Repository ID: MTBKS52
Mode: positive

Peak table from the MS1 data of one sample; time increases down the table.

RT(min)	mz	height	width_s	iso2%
14.19	750.382	2.2e1	4	-
14.20	736.396	6.6e1	3	-
14.20	1047.516	3.3e1	5	-
14.20	484.248	2.1e1	4	-
14.21	625.782	7.0e1	4	-
14.21	627.291	5.5e1	6	-
14.21	764.325	3.4e1	6	-
14.21	101.076	2.2e1	12	-
14.21	383.168	2.1e1	3	-
14.21	917.421	1.9e1	6	-
14.21	313.887	1.4e1	7	-
14.21	385.672	4.9e1	7	-
14.21	551.386	4.9e1	7	-
14.21	435.241	2.3e1	4	-
14.21	457.219	1.6e1	3	-
14.22	667.333	6.4e1	6	-
14.22	738.373	3.3e1	4	-
14.22	145.957	2.5e1	16	-
14.22	812.476	2.3e1	7	-
14.22	751.385	1.8e1	7	-
14.22	1095.553	1.8e1	5	-
14.23	814.348	4.4e1	6	-
14.23	537.160	4.1e1	8	-
14.23	867.234	3.0e1	8	-
14.23	452.386	2.2e1	5	-
14.23	499.288	1.8e1	6	-
14.24	740.867	6.5e1	7	-
14.24	1249.551	4.9e1	9	-
14.24	1443.763	3.9e1	5	41
14.24	628.304	3.3e1	7	-
14.24	272.183	2.9e1	5	-
14.24	725.360	1.9e1	6	-
14.24	726.342	1.8e1	4	-
14.25	336.249	5.1e1	8	-
14.25	649.358	4.3e1	9	-
14.25	1251.543	4.0e1	7	-
14.25	639.071	2.5e1	3	-
14.25	816.314	1.4e1	5	-
14.26	433.218	7.2e1	7	-
14.26	352.312	6.8e1	6	-
